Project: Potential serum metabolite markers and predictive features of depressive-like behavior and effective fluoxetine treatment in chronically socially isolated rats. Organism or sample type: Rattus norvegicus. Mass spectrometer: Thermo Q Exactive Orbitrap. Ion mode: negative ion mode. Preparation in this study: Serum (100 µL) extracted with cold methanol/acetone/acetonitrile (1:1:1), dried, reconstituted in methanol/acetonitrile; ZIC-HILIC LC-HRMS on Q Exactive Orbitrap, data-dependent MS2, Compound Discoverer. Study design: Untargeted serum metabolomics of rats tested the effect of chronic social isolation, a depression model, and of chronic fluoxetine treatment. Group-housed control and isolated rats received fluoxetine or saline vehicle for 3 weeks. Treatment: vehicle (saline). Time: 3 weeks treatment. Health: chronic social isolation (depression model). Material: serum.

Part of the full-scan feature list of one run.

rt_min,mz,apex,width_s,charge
6.00,185.0574,4.6e4,16,-
6.00,332.0733,3.6e4,16,-
6.00,99.9267,3.6e4,172,-
6.00,315.0835,3.0e4,13,-
6.00,261.0727,2.6e4,16,-
6.00,305.0547,2.6e4,10,-
6.00,134.0008,2.3e4,132,-
6.00,217.0725,2.0e4,23,-
6.00,121.0056,1.9e4,231,-
6.00,415.0973,1.5e4,13,-
6.00,359.1345,1.3e4,69,-
6.00,68.9957,1.2e4,23,-
6.00,216.0565,1.0e4,49,-
6.00,211.0466,1.0e4,46,-
6.06,473.1451,5.7e5,13,1
6.06,280.0786,1.6e5,20,1
6.06,347.0984,8.4e4,13,-
6.06,393.1152,6.6e4,20,-
6.06,89.0151,5.3e4,13,-
6.06,302.0604,5.1e4,20,-
6.06,253.0599,3.9e4,16,-
6.06,173.0939,3.6e4,20,-
6.06,190.0728,3.5e4,20,-
6.06,199.0731,2.8e4,16,-
6.06,317.0080,1.5e4,13,-
6.06,137.9876,9.0e3,16,-
6.06,137.0004,7.3e3,29,-
6.11,172.0989,3.0e5,20,1
6.11,510.2303,1.8e5,13,1
6.11,328.1169,1.8e5,20,1
6.11,75.0089,1.6e5,33,-
6.11,142.0520,1.3e5,26,1
6.11,152.1091,6.9e4,20,-
6.11,115.0778,5.8e4,20,-
6.11,390.1579,4.8e4,16,-
6.11,406.1525,4.0e4,16,-
6.11,136.0415,3.0e4,10,-
6.11,236.0602,2.9e4,20,-
6.11,607.2689,2.8e4,10,-
6.11,186.0417,2.4e4,29,-
6.11,454.0444,2.2e4,16,-
6.11,110.0988,2.1e4,16,-
6.11,412.1827,1.7e4,23,-
6.11,382.1715,1.2e4,23,-
6.17,246.9919,3.1e5,13,-
6.17,126.9372,2.8e5,39,-
6.17,585.2878,2.6e5,16,1
6.17,468.1721,2.1e5,20,1
6.17,248.1505,1.5e5,20,1
6.17,299.1572,1.3e5,20,-
6.17,301.0565,9.5e4,20,-
6.17,398.1667,8.5e4,20,1
6.17,377.1178,5.3e4,20,-
6.17,362.1533,3.5e4,20,-
6.17,130.0885,2.3e4,20,-
6.17,140.1093,2.2e4,16,-
6.17,360.1279,2.1e4,20,-
6.17,447.1330,2.0e4,13,-
6.17,143.0473,2.0e4,20,-
6.17,392.0653,1.9e4,16,-
6.17,416.1232,1.8e4,29,-
6.17,723.4970,1.7e4,20,-
6.17,456.0414,1.7e4,16,-
6.17,475.1890,1.6e4,20,-
6.17,179.1159,1.5e4,23,-
6.17,134.0988,1.4e4,13,-
6.17,695.4663,1.3e4,20,-
6.17,100.0413,1.3e4,33,-
6.17,420.1487,1.2e4,20,-
6.17,143.0724,1.1e4,33,-
6.17,364.0520,9.6e3,16,-
6.17,266.9237,9.6e3,16,-
6.17,80.9752,8.2e3,20,-
6.17,287.0773,8.2e3,30,-
6.17,249.0980,8.1e3,13,-
6.17,223.9423,7.6e3,36,-
6.22,286.0027,2.9e5,13,-
6.22,129.0570,1.7e5,53,-
6.22,288.1089,9.8e4,13,-
6.22,219.0322,5.5e4,46,-
6.22,138.0319,4.0e4,16,-
6.22,189.9977,2.6e4,39,-
6.22,232.9819,2.3e4,13,-
6.22,305.0335,2.2e4,13,-
6.22,367.0519,2.1e4,39,-
6.22,268.0496,2.0e4,16,-
6.22,767.5436,1.7e4,26,-
6.22,212.9503,1.2e4,49,-
6.22,145.0154,1.1e4,39,-
6.22,414.0323,1.0e4,13,-
6.22,171.9872,1.0e4,20,-
6.22,68.0142,8.3e3,20,-
6.27,349.1140,5.7e5,16,1
6.27,203.0376,2.2e5,53,-
6.27,250.0641,1.4e5,13,-
6.27,153.0205,1.3e5,13,-
6.27,109.0308,1.2e5,13,-
6.27,221.0671,7.6e4,16,-
6.27,146.9671,6.7e4,43,-
6.27,247.0027,5.3e4,13,-
6.27,186.0463,4.8e4,53,-
6.27,93.0101,3.7e4,56,-
6.27,252.0611,3.5e4,13,-
6.27,525.1452,2.4e4,13,-
6.27,168.0159,2.4e4,43,-
6.27,379.1612,2.2e4,23,-
6.27,173.0828,2.1e4,43,-
6.27,278.9991,2.0e4,23,-
6.27,146.9842,1.5e4,66,-
6.27,218.0357,1.4e4,39,-
6.27,186.9153,1.3e4,83,-
6.27,762.5079,1.2e4,16,-
6.33,103.0411,3.8e5,43,-
6.33,389.1242,9.1e4,10,-
6.33,71.0139,7.7e4,36,-
6.33,260.0022,5.7e4,39,-
6.33,89.0139,3.8e4,33,-
6.33,269.9473,3.1e4,66,-
6.33,278.0702,1.9e4,20,-
6.33,89.0404,1.8e4,13,-
6.33,157.0264,1.6e4,16,-
6.33,375.0503,1.5e4,13,-
6.33,188.0461,1.2e4,43,-
6.33,244.9680,8.4e3,16,-
6.38,197.8086,1.0e5,20,-
6.38,346.1078,7.6e4,13,-
6.38,482.1337,5.6e4,13,-
6.38,89.0152,4.6e4,36,-
6.38,738.5095,4.0e4,16,1
6.38,158.0469,3.2e4,39,-
6.38,108.0229,3.1e4,13,-
6.38,191.0569,3.1e4,26,-
6.38,671.4660,2.8e4,29,1
6.38,248.9219,2.6e4,46,-
6.38,286.6223,2.5e4,16,-
6.38,229.0831,2.2e4,16,-
6.38,740.5216,1.4e4,16,-
6.38,742.5400,1.2e4,23,-
6.38,315.9525,1.1e4,20,-
6.38,143.8662,1.1e4,13,-
6.38,225.9578,7.0e3,33,-
6.44,379.0129,4.0e5,13,-
6.44,313.0928,2.7e5,16,1
6.44,395.0806,5.2e4,13,-
6.44,363.1117,4.9e4,13,-
6.44,259.9628,2.8e4,86,-
6.44,165.0314,1.3e4,23,-
6.44,176.9056,1.3e4,49,-
6.44,115.0161,1.1e4,82,-
6.44,174.0027,9.2e3,53,-
6.49,212.0418,1.7e5,13,-
6.49,185.0230,1.3e5,13,-
6.49,247.0631,4.9e4,10,-
6.55,236.0487,4.4e5,13,1
6.55,480.1147,3.5e5,13,-
6.55,453.0958,2.4e5,13,1
6.55,337.0388,1.6e5,13,-
6.55,203.0681,8.0e4,16,-
6.55,74.0249,7.6e4,13,-
6.55,266.0673,7.1e4,16,-
6.55,117.0319,5.1e4,13,-
6.55,255.9922,4.7e4,16,-
6.55,247.0283,3.8e4,20,-
6.55,133.9930,1.8e4,23,-
6.55,173.0464,1.6e4,33,-
6.60,289.0387,5.7e5,10,-
6.60,218.9973,4.8e5,13,-
6.60,213.9766,3.0e5,13,-
6.60,164.0589,2.5e5,13,-
6.60,246.0078,2.3e5,13,-
6.60,581.1877,2.0e5,10,-
6.60,433.1139,2.0e5,13,1
6.60,279.6141,1.8e5,16,2
6.60,228.0103,1.1e5,16,-
6.60,130.0522,7.4e4,20,-
6.60,278.6064,6.7e4,13,2
6.60,89.0480,6.6e4,26,-
6.60,175.0176,5.9e4,16,-
6.60,280.6221,5.6e4,13,-
6.60,295.0128,5.2e4,20,-
6.60,265.1478,5.1e4,20,-
6.60,253.0354,4.7e4,23,-
6.60,145.0518,3.9e4,46,-
6.60,163.9093,3.6e4,66,-
6.60,206.9974,3.2e4,20,-
6.60,63.9925,3.1e4,49,-
6.60,69.0346,2.8e4,26,-
6.60,172.8310,2.7e4,13,-
6.60,339.1999,2.5e4,20,-
6.60,309.1740,2.4e4,20,-
6.60,216.0517,2.2e4,13,-
6.60,175.0358,2.1e4,36,-
6.60,321.1193,1.9e4,23,-
6.60,353.2004,1.8e4,26,-
6.60,297.0547,1.6e4,13,-
6.60,112.0180,1.6e4,49,-
6.60,140.0001,1.5e4,40,-
6.60,204.9448,1.3e4,56,-
6.60,233.0669,9.4e3,30,-
6.66,222.0810,4.9e5,13,-
6.66,163.0623,4.8e5,13,1
6.66,269.0877,4.3e5,13,1
6.66,132.8691,2.8e5,33,-
6.66,133.0155,2.8e5,26,1
6.66,113.0258,2.6e5,23,1
6.66,116.9299,2.4e5,23,-
6.66,157.0153,2.3e5,23,1
6.66,118.9054,2.1e5,96,-
6.66,164.0398,2.1e5,13,-
6.66,129.0570,2.0e5,23,-
6.66,251.0773,1.9e5,13,-
6.66,215.0334,1.9e5,20,-
6.66,376.6434,1.7e5,10,2
6.66,231.9319,1.3e5,82,-
6.66,191.0206,1.2e5,62,1
6.66,335.1154,1.1e5,13,-
6.66,512.2682,1.1e5,20,1
6.66,261.0785,1.0e5,20,-
6.66,160.8980,9.6e4,20,-
6.66,162.8951,7.9e4,23,-
6.66,301.0566,7.7e4,26,-
6.66,217.0297,7.0e4,16,-
6.66,300.0395,6.8e4,13,-
6.66,263.0230,6.7e4,10,-
6.66,164.8371,6.4e4,16,-
6.66,230.9972,6.3e4,20,-
6.66,425.1473,6.0e4,13,-
6.66,326.9625,5.9e4,13,-
6.66,324.9654,5.6e4,13,-
6.66,283.1033,5.5e4,13,-
6.66,277.0540,5.5e4,16,-
6.66,197.0074,5.2e4,20,-
6.66,177.0413,5.0e4,62,-
6.66,291.1086,5.0e4,13,-
6.66,170.8342,4.8e4,16,-
6.66,110.9771,4.7e4,16,-
6.66,92.9287,4.5e4,13,-
6.66,311.1687,4.4e4,16,-
6.66,318.0047,4.3e4,13,-
6.66,157.0127,4.2e4,23,-
6.66,135.0310,4.2e4,56,-
6.66,373.0356,3.7e4,23,-
6.66,102.9579,3.7e4,20,-
6.66,146.0470,3.5e4,13,-
6.66,173.0075,3.5e4,23,-
6.66,262.9861,3.3e4,13,-
6.66,201.0231,3.1e4,13,-
6.66,115.0050,3.1e4,36,-
6.66,189.9323,2.7e4,33,-
6.66,168.8372,2.6e4,16,-
6.66,325.0955,2.5e4,23,-
6.66,144.9605,2.5e4,16,-
6.66,117.9300,2.4e4,33,-
6.66,160.0261,2.4e4,13,-
6.66,62.9853,2.3e4,26,-
6.66,94.9816,2.2e4,13,-
6.66,176.8442,2.2e4,23,-
6.66,129.9769,2.1e4,20,-
6.66,456.2088,1.8e4,13,-
6.66,178.9214,1.8e4,13,-
6.66,139.0161,1.7e4,62,-
6.66,138.8613,1.7e4,73,-
6.66,137.9877,1.6e4,23,-
6.66,155.9531,1.5e4,96,-
6.66,143.0361,1.4e4,86,-
6.66,191.9946,1.2e4,152,-
6.66,299.8892,1.2e4,20,-
6.66,223.0287,1.2e4,33,-
6.71,162.8401,1.8e5,16,-
6.71,160.8430,1.7e5,16,-
6.71,173.0939,1.4e5,10,-
6.71,792.5551,9.7e4,10,1
6.71,277.0734,8.4e4,20,1
6.71,168.0345,8.3e4,13,-
6.71,89.0473,8.3e4,39,-
6.71,790.5390,8.1e4,13,-
6.71,119.9482,4.8e4,16,-
6.71,140.0113,4.8e4,20,-
6.71,175.0335,4.4e4,36,-
6.71,347.0789,4.3e4,16,-
6.71,218.0674,3.8e4,20,-
6.71,754.2936,3.5e4,16,-
6.71,361.1506,3.4e4,23,-
6.71,391.0883,3.1e4,30,-
6.71,165.9071,2.4e4,20,-
6.71,260.0823,2.4e4,13,-
6.71,126.9063,2.4e4,26,-
6.71,441.1421,2.4e4,13,-
6.71,204.0882,2.3e4,33,-
6.71,329.9685,2.2e4,89,-
6.71,276.0771,2.1e4,13,-
6.71,243.0182,1.9e4,13,-
6.71,114.9353,1.8e4,33,-
6.71,255.8222,1.5e4,30,-
6.71,219.0514,1.4e4,20,-
6.77,808.5503,1.4e5,13,1
6.77,279.0945,7.8e4,13,-
6.77,247.0827,7.0e4,16,-
6.77,187.8617,6.7e4,20,-
6.77,89.0345,5.7e4,23,-
6.77,189.8589,4.8e4,16,-
6.77,780.5193,4.7e4,13,-
6.77,197.0131,4.0e4,20,-
6.77,781.5224,3.8e4,13,-
6.77,276.1087,3.0e4,13,-
6.77,257.8195,1.9e4,33,-
6.77,214.8807,1.8e4,33,-
6.82,197.8085,2.3e5,10,-
6.82,195.8114,1.8e5,10,-
6.82,243.9681,9.1e4,53,-
6.82,136.8928,2.3e4,13,-
6.82,109.0421,1.1e4,50,-
6.88,181.0376,5.4e5,10,-
6.88,140.9875,4.8e5,13,-
6.88,746.5137,3.5e5,13,-
6.88,778.5762,2.7e5,13,1
6.88,774.5445,2.4e5,13,-
6.88,203.0375,2.2e5,20,1
6.88,776.5599,1.8e5,13,-
6.88,187.0426,1.6e5,53,-
6.88,341.1201,1.1e5,17,-
6.88,445.0776,1.0e5,13,-
6.88,71.0139,8.9e4,20,-
6.88,219.0321,7.6e4,13,-
6.88,151.0622,7.5e4,13,-
6.88,197.0673,7.1e4,13,-
6.88,162.0418,6.8e4,13,-
6.88,326.0881,6.4e4,13,-
6.88,806.6068,5.7e4,13,-
6.88,784.5504,3.4e4,17,-
6.88,217.0527,2.6e4,13,-
6.88,164.0476,1.6e4,46,-
6.88,194.0828,1.6e4,46,-
6.88,153.0316,1.1e4,40,-
6.88,136.0164,1.0e4,17,-
6.93,722.5136,5.2e5,13,1
6.93,278.1244,4.1e5,13,1
6.93,338.0882,3.6e5,13,1
6.93,179.0028,3.3e5,13,-
6.93,132.8690,2.6e5,17,-
6.93,158.0832,7.9e4,20,-
6.93,293.1757,7.2e4,37,1
6.93,98.3979,4.9e4,17,-
6.93,138.0320,4.9e4,43,-
6.93,369.0826,2.4e4,10,-
6.93,98.5099,2.2e4,13,-
6.93,284.1383,2.2e4,13,-
6.93,234.1349,1.9e4,13,-
6.93,221.1551,1.0e4,27,-
6.93,236.1058,8.5e3,30,-
6.93,149.0254,7.9e3,37,-
6.99,883.5345,2.6e5,17,1
6.99,738.5082,2.3e5,17,1
6.99,129.0570,2.1e5,20,-
6.99,764.5241,1.4e5,13,1
6.99,213.9765,1.4e5,13,-
6.99,881.5186,3.2e4,17,1
6.99,254.0725,2.8e4,20,-
6.99,752.5234,2.6e4,10,-
6.99,194.9975,2.6e4,17,-
6.99,98.9078,1.2e4,33,-
6.99,319.2277,9.7e3,30,-
7.05,178.8813,1.1e5,60,-
7.05,871.5343,7.4e4,20,1
7.05,265.0927,7.1e4,17,-
7.05,165.0202,4.0e4,17,-
7.05,753.5615,3.1e4,17,1
7.05,726.5436,2.4e4,17,-
7.05,299.0772,1.8e4,20,-
7.05,119.0264,1.4e4,46,-
7.05,808.6198,1.2e4,20,-
7.05,240.9791,1.2e4,20,-
7.10,742.5396,4.5e5,13,1
7.10,740.5220,1.1e5,13,1
7.10,268.9971,7.3e4,13,-
7.10,507.2722,5.8e4,13,-
7.10,509.2882,3.2e4,17,-
7.10,782.5350,3.0e4,23,1
7.10,135.0310,2.9e4,27,-
7.10,124.0086,2.5e4,33,-
7.10,217.9769,1.5e4,69,-
7.10,855.5046,8.5e3,13,-
7.16,861.5502,4.0e5,17,1
7.16,263.0230,3.2e5,13,-
7.16,714.5085,2.6e5,13,1
7.16,246.1096,1.8e5,13,-
7.16,762.5091,1.1e5,13,1
7.16,483.2728,8.0e4,10,1
7.16,157.0152,5.0e4,53,-
7.16,728.5601,4.3e4,13,1
7.16,276.0545,2.9e4,13,-
7.16,717.5278,2.9e4,20,-
7.16,756.5912,2.2e4,13,-
7.16,110.0010,1.8e4,135,-
7.16,755.5083,1.3e4,13,-
7.16,165.0314,1.3e4,33,-
7.16,118.0173,1.2e4,43,-
7.16,165.0565,1.2e4,33,-
7.16,227.0237,1.1e4,23,-
7.16,77.0157,1.0e4,50,-
